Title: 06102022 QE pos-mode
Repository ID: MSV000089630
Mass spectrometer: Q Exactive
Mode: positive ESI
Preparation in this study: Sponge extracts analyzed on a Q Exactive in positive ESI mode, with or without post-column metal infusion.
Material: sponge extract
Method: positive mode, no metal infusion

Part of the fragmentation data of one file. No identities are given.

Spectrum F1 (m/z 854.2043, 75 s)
(178.0505, 14%)
(283.0599, 9%)
(301.0707, 5%)
(314.0656, 7%)
(317.9105, 5%)
(326.0678, 4%)
(342.0609, 4%)
(564.1260, 20%)
(714.1573, 100%)
(854.2029, 14%)

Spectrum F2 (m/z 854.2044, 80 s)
(178.0499, 16%)
(283.0594, 8%)
(287.0542, 4%)
(301.0708, 5%)
(314.0666, 7%)
(342.0603, 5%)
(564.1260, 19%)
(714.1560, 100%)
(854.2054, 19%)

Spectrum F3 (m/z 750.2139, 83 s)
(178.0501, 88%)
(224.0550, 10%)
(265.0819, 100%)
(293.0770, 53%)
(328.0812, 17%)
(415.1144, 33%)
(460.1351, 45%)
(468.1290, 77%)
(610.1677, 58%)
(750.2148, 34%)

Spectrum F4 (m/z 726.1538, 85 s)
(106.9527, 4%)
(288.1860, 4%)
(318.0340, 9%)
(383.0849, 15%)
(494.3369, 5%)
(586.1074, 45%)
(691.0359, 5%)
(726.1540, 100%)

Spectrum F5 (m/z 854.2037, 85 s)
(178.0498, 13%)
(265.0505, 4%)
(283.0603, 11%)
(301.0716, 6%)
(314.0661, 11%)
(342.0599, 5%)
(564.1244, 9%)
(714.1566, 100%)
(854.2119, 14%)

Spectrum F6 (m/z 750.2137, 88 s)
(178.0500, 77%)
(263.0667, 13%)
(265.0817, 100%)
(293.0767, 37%)
(328.0817, 10%)
(415.1133, 29%)
(460.1351, 31%)
(468.1291, 56%)
(610.1672, 52%)
(750.2142, 46%)

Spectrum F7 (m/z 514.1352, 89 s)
(178.0500, 24%)
(224.0554, 100%)
(301.0705, 4%)
(374.0865, 50%)
(514.1357, 32%)

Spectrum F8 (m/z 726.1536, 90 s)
(317.8902, 3%)
(317.9387, 4%)
(338.0611, 4%)
(348.0461, 3%)
(383.0825, 12%)
(391.0518, 5%)
(402.0235, 3%)
(559.1000, 3%)
(586.1071, 44%)
(726.1542, 100%)

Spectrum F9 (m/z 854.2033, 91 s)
(178.0497, 19%)
(283.0616, 7%)
(314.0658, 8%)
(342.0607, 7%)
(564.1265, 11%)
(622.7775, 4%)
(714.1572, 100%)
(854.1982, 11%)

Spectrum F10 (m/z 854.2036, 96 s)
(178.0500, 17%)
(283.0595, 12%)
(314.0666, 12%)
(315.0734, 6%)
(318.0334, 6%)
(326.0662, 7%)
(369.0727, 6%)
(564.1266, 27%)
(714.1570, 100%)
(854.2001, 12%)

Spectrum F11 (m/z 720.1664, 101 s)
(166.0499, 54%)
(222.0401, 17%)
(299.0557, 25%)
(316.0814, 28%)
(327.0501, 23%)
(369.0721, 71%)
(397.0671, 100%)
(414.0926, 31%)
(537.1151, 81%)
(554.1427, 19%)

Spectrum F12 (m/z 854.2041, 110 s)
(178.0506, 15%)
(283.0603, 10%)
(301.0689, 5%)
(314.0658, 9%)
(317.9174, 5%)
(342.0615, 7%)
(519.1050, 6%)
(564.1241, 8%)
(714.1572, 100%)
(854.2010, 10%)

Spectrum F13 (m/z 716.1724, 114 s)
(166.0500, 10%)
(261.0504, 9%)
(316.0804, 16%)
(326.0657, 13%)
(341.0781, 8%)
(352.0459, 12%)
(369.0725, 16%)
(546.1134, 8%)
(564.1246, 100%)
(716.1721, 42%)

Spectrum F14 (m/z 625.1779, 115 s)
(166.0501, 50%)
(192.0295, 46%)
(194.0457, 17%)
(221.0552, 9%)
(248.0554, 65%)
(265.0814, 9%)
(369.0708, 8%)
(370.0562, 11%)
(387.0824, 100%)
(458.1194, 40%)

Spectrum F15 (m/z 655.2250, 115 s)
(133.0291, 6%)
(168.0657, 92%)
(205.0865, 11%)
(222.1126, 99%)
(234.0766, 5%)
(267.1341, 100%)
(276.0867, 23%)
(293.1131, 15%)
(295.1289, 8%)
(488.1663, 46%)

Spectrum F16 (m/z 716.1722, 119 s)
(166.0500, 9%)
(261.0508, 10%)
(314.0658, 10%)
(316.0816, 23%)
(326.0661, 13%)
(341.0771, 9%)
(352.0453, 14%)
(369.0721, 16%)
(564.1251, 100%)
(716.1725, 40%)

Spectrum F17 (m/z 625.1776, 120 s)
(166.0501, 44%)
(192.0295, 42%)
(194.0453, 14%)
(221.0561, 7%)
(248.0554, 62%)
(265.0817, 12%)
(369.0717, 7%)
(370.0556, 10%)
(387.0826, 100%)
(458.1198, 38%)

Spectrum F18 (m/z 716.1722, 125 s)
(166.0500, 10%)
(261.0504, 11%)
(314.0667, 10%)
(316.0814, 21%)
(326.0654, 13%)
(341.0766, 8%)
(352.0454, 16%)
(369.0706, 14%)
(564.1251, 100%)
(716.1736, 41%)

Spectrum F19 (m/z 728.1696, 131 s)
(178.0505, 8%)
(200.0324, 10%)
(202.0464, 4%)
(212.0079, 8%)
(317.8727, 6%)
(340.0797, 30%)
(393.0678, 5%)
(421.0660, 11%)
(588.1204, 33%)
(728.1703, 100%)

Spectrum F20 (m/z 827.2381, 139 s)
(143.9424, 4%)
(212.0086, 6%)
(287.1002, 10%)
(299.0988, 5%)
(333.6938, 5%)
(482.1506, 12%)
(660.1785, 9%)
(687.1877, 17%)
(827.2368, 100%)

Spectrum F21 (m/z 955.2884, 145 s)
(178.0500, 70%)
(277.1183, 100%)
(328.0809, 23%)
(427.1504, 16%)
(468.1294, 86%)
(498.1523, 18%)
(567.2001, 8%)
(648.1830, 11%)
(788.2207, 9%)
(815.2385, 8%)

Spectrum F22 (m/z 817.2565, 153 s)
(178.0501, 10%)
(277.1184, 36%)
(328.0809, 5%)
(330.0974, 100%)
(498.1504, 15%)
(650.1978, 12%)

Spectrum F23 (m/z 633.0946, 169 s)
(127.0328, 8%)
(141.0486, 14%)
(178.0501, 30%)
(180.0651, 9%)
(185.0381, 14%)
(202.0649, 100%)
(209.9740, 7%)
(223.0716, 8%)
(360.0059, 13%)
(432.0381, 17%)

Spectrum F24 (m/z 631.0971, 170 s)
(127.0327, 11%)
(141.0483, 13%)
(178.0500, 28%)
(180.0654, 9%)
(185.0382, 13%)
(202.0648, 100%)
(207.9757, 8%)
(223.0714, 9%)
(358.0072, 14%)
(430.0395, 17%)

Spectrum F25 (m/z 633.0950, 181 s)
(127.0328, 12%)
(141.0484, 13%)
(178.0502, 29%)
(180.0656, 11%)
(185.0380, 13%)
(202.0649, 100%)
(209.9741, 7%)
(360.0050, 12%)
(432.0380, 17%)
(633.0951, 7%)

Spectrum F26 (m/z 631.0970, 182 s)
(127.0327, 11%)
(128.0403, 7%)
(141.0486, 12%)
(178.0500, 28%)
(180.0650, 9%)
(185.0380, 13%)
(202.0648, 100%)
(358.0069, 12%)
(430.0401, 17%)
(631.0964, 8%)

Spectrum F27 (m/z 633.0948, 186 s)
(127.0326, 11%)
(141.0484, 12%)
(178.0500, 28%)
(180.0655, 9%)
(185.0381, 11%)
(202.0648, 100%)
(209.9738, 7%)
(223.0713, 10%)
(360.0052, 12%)
(432.0380, 19%)

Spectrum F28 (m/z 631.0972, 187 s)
(127.0327, 11%)
(141.0484, 13%)
(152.0471, 7%)
(178.0500, 29%)
(180.0653, 12%)
(185.0382, 12%)
(202.0648, 100%)
(207.9761, 9%)
(358.0072, 14%)
(430.0400, 16%)

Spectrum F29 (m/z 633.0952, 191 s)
(127.0328, 8%)
(141.0483, 12%)
(178.0500, 24%)
(180.0656, 9%)
(185.0385, 12%)
(202.0648, 100%)
(209.9737, 7%)
(223.0713, 8%)
(360.0067, 13%)
(432.0376, 18%)

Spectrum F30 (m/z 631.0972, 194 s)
(127.0327, 11%)
(141.0483, 14%)
(152.0468, 7%)
(178.0500, 27%)
(180.0650, 8%)
(185.0382, 13%)
(202.0647, 100%)
(223.0715, 8%)
(358.0074, 14%)
(430.0394, 16%)

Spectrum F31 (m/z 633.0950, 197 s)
(127.0326, 8%)
(141.0490, 10%)
(178.0501, 27%)
(180.0649, 11%)
(185.0387, 11%)
(202.0649, 100%)
(223.0710, 10%)
(360.0059, 14%)
(432.0372, 19%)
(633.0994, 7%)

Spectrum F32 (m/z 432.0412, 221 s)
(131.0730, 10%)
(158.0837, 49%)
(168.0654, 12%)
(178.0498, 14%)
(195.0766, 17%)
(207.9756, 100%)
(208.0602, 17%)
(209.9911, 27%)
(237.0019, 95%)
(247.9702, 21%)

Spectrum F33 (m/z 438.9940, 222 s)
(95.0603, 11%)
(302.0109, 4%)
(342.9264, 16%)
(395.9528, 100%)
(438.9947, 17%)

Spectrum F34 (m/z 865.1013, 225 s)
(158.0838, 39%)
(195.0767, 29%)
(207.9758, 100%)
(208.0606, 48%)
(209.9738, 93%)
(211.9892, 21%)
(237.0021, 86%)
(239.0000, 82%)
(432.0551, 29%)
(434.0533, 30%)

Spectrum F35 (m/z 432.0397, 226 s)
(131.0731, 10%)
(158.0838, 45%)
(168.0655, 12%)
(178.0499, 13%)
(195.0767, 17%)
(207.9758, 100%)
(208.0604, 18%)
(209.9912, 25%)
(237.0020, 97%)
(247.9703, 23%)

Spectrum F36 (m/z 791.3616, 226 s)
(110.0715, 100%)
(212.1183, 11%)
(225.0983, 22%)
(257.1396, 20%)
(285.1347, 35%)
(324.1463, 22%)
(336.1452, 17%)
(354.1556, 14%)
(656.2941, 15%)
(791.3613, 13%)

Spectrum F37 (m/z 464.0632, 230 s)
(193.0612, 38%)
(209.9732, 6%)
(211.9895, 9%)
(221.0558, 100%)
(223.0718, 23%)
(267.0898, 5%)
(348.0050, 5%)
(387.0161, 6%)
(404.0419, 4%)
(432.0377, 18%)

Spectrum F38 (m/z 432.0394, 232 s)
(158.0838, 40%)
(168.0656, 9%)
(178.0500, 15%)
(195.0768, 13%)
(206.0450, 14%)
(207.9758, 88%)
(208.0606, 18%)
(209.9913, 24%)
(237.0022, 100%)
(247.9704, 16%)

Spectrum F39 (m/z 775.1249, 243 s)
(194.0452, 19%)
(222.0398, 25%)
(261.0503, 16%)
(299.0556, 9%)
(371.0874, 100%)
(422.0135, 39%)
(440.0242, 81%)
(468.0184, 27%)
(608.0658, 7%)
(635.0770, 12%)

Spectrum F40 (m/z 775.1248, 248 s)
(194.0450, 17%)
(222.0397, 24%)
(261.0504, 18%)
(327.0497, 7%)
(371.0872, 100%)
(422.0136, 35%)
(440.0238, 84%)
(468.0193, 34%)
(608.0685, 7%)
(635.0785, 15%)

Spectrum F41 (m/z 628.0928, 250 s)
(178.0501, 100%)
(318.0976, 8%)
(442.0399, 9%)
(488.0451, 68%)
(628.0925, 12%)

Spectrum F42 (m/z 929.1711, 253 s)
(168.0656, 8%)
(178.0501, 100%)
(209.9740, 8%)
(223.0712, 8%)
(283.0601, 11%)
(301.0703, 18%)
(328.0818, 15%)
(468.1290, 70%)
(594.0698, 14%)
(789.1226, 29%)

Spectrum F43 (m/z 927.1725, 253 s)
(168.0654, 8%)
(178.0500, 100%)
(207.9757, 9%)
(223.0709, 8%)
(283.0601, 12%)
(301.0707, 20%)
(328.0808, 16%)
(468.1288, 81%)
(592.0707, 13%)
(787.1224, 26%)

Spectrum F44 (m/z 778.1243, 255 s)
(168.0654, 14%)
(178.0501, 100%)
(224.0549, 6%)
(313.0694, 6%)
(328.0811, 12%)
(442.0381, 24%)
(468.1286, 31%)
(488.0448, 91%)
(638.0742, 43%)
(778.1268, 31%)

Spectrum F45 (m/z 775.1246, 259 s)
(194.0453, 11%)
(222.0399, 17%)
(261.0505, 11%)
(287.0550, 30%)
(299.0539, 11%)
(316.0813, 11%)
(371.0874, 100%)
(422.0141, 26%)
(440.0243, 63%)
(468.0191, 20%)

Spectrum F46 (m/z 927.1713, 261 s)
(169.0494, 17%)
(178.0501, 100%)
(209.9742, 23%)
(328.0820, 28%)
(387.0169, 49%)
(432.0377, 48%)
(442.0394, 47%)
(468.1292, 85%)
(637.0939, 16%)
(787.1229, 15%)

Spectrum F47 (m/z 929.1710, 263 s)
(168.0654, 5%)
(178.0502, 36%)
(283.0600, 11%)
(301.0707, 21%)
(328.0818, 15%)
(468.1288, 100%)
(469.1336, 6%)
(470.1338, 6%)
(789.1238, 9%)
(929.1698, 5%)

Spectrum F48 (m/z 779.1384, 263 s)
(178.0501, 100%)
(239.0000, 5%)
(318.0974, 7%)
(373.1030, 12%)
(444.0379, 20%)
(472.0323, 5%)
(639.0915, 8%)

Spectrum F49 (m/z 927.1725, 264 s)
(168.0656, 5%)
(178.0501, 36%)
(255.0651, 4%)
(265.0492, 5%)
(283.0597, 11%)
(301.0705, 26%)
(328.0812, 14%)
(468.1290, 100%)
(787.1245, 10%)
(927.1737, 5%)

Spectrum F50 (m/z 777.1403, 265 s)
(178.0500, 100%)
(237.0022, 4%)
(318.0971, 9%)
(373.1029, 14%)
(442.0395, 19%)
(470.0344, 6%)
(637.0927, 7%)

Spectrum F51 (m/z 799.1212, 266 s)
(178.0498, 15%)
(200.0319, 4%)
(212.0083, 15%)
(318.0330, 4%)
(318.0649, 4%)
(340.0805, 8%)
(454.0396, 6%)
(464.0221, 11%)
(659.0740, 44%)
(799.1214, 100%)

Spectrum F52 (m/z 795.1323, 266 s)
(166.0500, 7%)
(178.0501, 100%)
(318.0971, 11%)
(373.1031, 23%)
(444.0379, 15%)
(472.0318, 5%)
(489.0595, 10%)
(584.0851, 4%)
(612.0807, 6%)

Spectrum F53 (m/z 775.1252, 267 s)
(85.0399, 5%)
(166.0500, 16%)
(178.0501, 100%)
(318.0972, 11%)
(373.1030, 31%)
(442.0398, 11%)
(470.0361, 4%)
(582.0862, 6%)

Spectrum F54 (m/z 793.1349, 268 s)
(166.0500, 11%)
(178.0502, 100%)
(318.0977, 12%)
(330.0968, 4%)
(373.1032, 20%)
(442.0402, 15%)
(470.0347, 5%)
(487.0617, 10%)
(610.0817, 5%)
(627.1086, 5%)

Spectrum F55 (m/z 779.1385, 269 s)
(178.0500, 100%)
(318.0972, 9%)
(373.1029, 14%)
(444.0377, 18%)
(472.0326, 5%)
(639.0911, 8%)

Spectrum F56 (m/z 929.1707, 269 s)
(178.0501, 100%)
(239.0001, 11%)
(328.0817, 18%)
(444.0379, 55%)
(468.1290, 65%)
(472.0328, 9%)
(594.0696, 7%)
(639.0916, 8%)
(789.1230, 15%)
(929.1716, 9%)

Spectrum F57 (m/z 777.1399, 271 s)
(178.0500, 100%)
(237.0023, 4%)
(318.0973, 10%)
(373.1029, 15%)
(442.0396, 20%)
(470.0346, 6%)
(637.0928, 9%)

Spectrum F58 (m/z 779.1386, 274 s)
(178.0501, 100%)
(318.0971, 9%)
(373.1030, 14%)
(444.0378, 20%)
(472.0325, 5%)
(639.0930, 10%)

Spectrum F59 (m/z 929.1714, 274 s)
(178.0501, 100%)
(239.0002, 8%)
(328.0816, 19%)
(444.0378, 50%)
(468.1289, 64%)
(472.0323, 9%)
(594.0712, 8%)
(639.0917, 9%)
(789.1227, 15%)
(929.1713, 10%)

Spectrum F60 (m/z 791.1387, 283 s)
(178.0502, 15%)
(328.0814, 7%)
(330.0973, 100%)
(331.1010, 5%)
(444.0380, 20%)
(472.0325, 5%)
(639.0911, 7%)
(791.1376, 4%)

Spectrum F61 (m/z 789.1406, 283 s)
(178.0501, 15%)
(328.0814, 6%)
(330.0973, 100%)
(442.0395, 19%)
(470.0343, 5%)
(637.0929, 7%)
(789.1391, 4%)

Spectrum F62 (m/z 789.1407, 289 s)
(178.0501, 13%)
(328.0818, 7%)
(330.0974, 100%)
(442.0399, 18%)
(470.0348, 5%)
(637.0931, 6%)
(789.1416, 5%)

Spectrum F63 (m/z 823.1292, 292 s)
(178.0499, 10%)
(194.0448, 8%)
(204.0298, 9%)
(222.0398, 100%)
(239.0003, 11%)
(316.0817, 18%)
(362.0872, 25%)
(417.0947, 8%)
(582.0693, 16%)
(777.1237, 7%)

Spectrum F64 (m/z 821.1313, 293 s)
(178.0502, 8%)
(194.0456, 7%)
(204.0294, 9%)
(222.0397, 100%)
(237.0023, 11%)
(316.0817, 20%)
(362.0870, 28%)
(417.0924, 8%)
(580.0709, 17%)
(775.1260, 9%)

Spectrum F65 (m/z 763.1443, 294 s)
(178.0500, 100%)
(238.9999, 4%)
(318.0968, 8%)
(373.1029, 13%)
(444.0378, 18%)
(472.0337, 5%)
(623.0963, 9%)

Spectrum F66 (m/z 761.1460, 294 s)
(178.0501, 100%)
(237.0022, 4%)
(318.0971, 9%)
(373.1032, 14%)
(442.0394, 19%)
(470.0341, 5%)
(621.0980, 9%)

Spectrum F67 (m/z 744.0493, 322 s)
(158.0838, 42%)
(168.0656, 33%)
(207.9758, 64%)
(209.9740, 67%)
(237.0023, 94%)
(239.0001, 91%)
(246.9864, 36%)
(292.0080, 100%)
(294.0060, 93%)
(502.9894, 31%)

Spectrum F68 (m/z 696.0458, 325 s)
(158.0839, 28%)
(166.0500, 18%)
(169.0523, 12%)
(207.9759, 50%)
(233.9913, 13%)
(237.0022, 100%)
(246.9865, 39%)
(247.9705, 19%)
(292.0079, 97%)
(500.9920, 12%)

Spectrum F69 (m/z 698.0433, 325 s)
(158.0838, 56%)
(207.9758, 49%)
(209.9738, 50%)
(237.0021, 100%)
(239.0000, 100%)
(246.9863, 40%)
(248.9834, 38%)
(292.0078, 95%)
(294.0056, 96%)
(502.9897, 23%)

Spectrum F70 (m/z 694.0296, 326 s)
(138.0554, 19%)
(158.0839, 7%)
(166.0500, 100%)
(207.9759, 10%)
(233.9913, 5%)
(237.0022, 31%)
(246.9866, 14%)
(247.9705, 7%)
(292.0080, 35%)
(500.9918, 5%)

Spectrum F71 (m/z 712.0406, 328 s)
(138.0554, 17%)
(158.0839, 9%)
(166.0501, 100%)
(207.9760, 21%)
(237.0024, 48%)
(246.9867, 16%)
(247.9709, 10%)
(292.0082, 42%)
(500.9927, 7%)
(528.9879, 7%)

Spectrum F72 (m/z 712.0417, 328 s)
(138.0554, 17%)
(158.0840, 11%)
(166.0501, 100%)
(207.9759, 20%)
(237.0024, 46%)
(246.9868, 14%)
(247.9702, 10%)
(292.0082, 43%)
(500.9914, 10%)
(528.9903, 8%)

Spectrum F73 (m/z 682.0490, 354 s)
(158.0839, 53%)
(207.9758, 45%)
(209.9738, 44%)
(237.0023, 100%)
(239.0000, 92%)
(246.9864, 42%)
(248.9835, 33%)
(292.0080, 98%)
(294.0059, 98%)
(502.9902, 30%)

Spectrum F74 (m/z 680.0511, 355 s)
(152.0706, 10%)
(158.0838, 28%)
(169.0523, 12%)
(207.9758, 44%)
(233.9914, 13%)
(237.0022, 96%)
(246.9866, 40%)
(247.9706, 21%)
(292.0079, 100%)
(500.9924, 13%)

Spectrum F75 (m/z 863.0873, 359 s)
(178.0501, 44%)
(193.0611, 48%)
(207.9757, 58%)
(209.9738, 49%)
(221.0556, 100%)
(223.0715, 26%)
(237.0024, 32%)
(239.0000, 31%)
(430.0400, 30%)
(432.0381, 29%)

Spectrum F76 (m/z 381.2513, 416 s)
(78.1050, 3%)
(142.0267, 15%)
(240.2325, 16%)
(242.8633, 3%)
(277.7246, 4%)
(278.1879, 6%)
(323.2456, 18%)
(381.2512, 100%)

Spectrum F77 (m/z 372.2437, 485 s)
(268.2636, 27%)
(269.2669, 100%)
(372.2434, 53%)

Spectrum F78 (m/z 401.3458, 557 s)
(85.0285, 100%)
(86.0318, 20%)
(342.2719, 8%)
(401.3455, 78%)

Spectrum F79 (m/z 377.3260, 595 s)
(85.1013, 21%)
(89.0598, 100%)
(107.0706, 5%)
(133.0863, 45%)
(151.0965, 11%)
(177.1126, 9%)
(195.1232, 50%)
(377.3224, 62%)

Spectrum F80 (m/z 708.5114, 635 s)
(327.0785, 11%)
(383.1408, 27%)
(439.2038, 52%)
(495.2660, 100%)
(551.3297, 54%)
(607.3911, 66%)
(663.4540, 47%)

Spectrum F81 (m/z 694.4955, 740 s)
(317.9561, 4%)
(318.0765, 7%)
(327.0769, 14%)
(383.1408, 31%)
(439.2029, 58%)
(495.2656, 100%)
(551.3294, 53%)
(607.3900, 72%)
(663.4540, 57%)
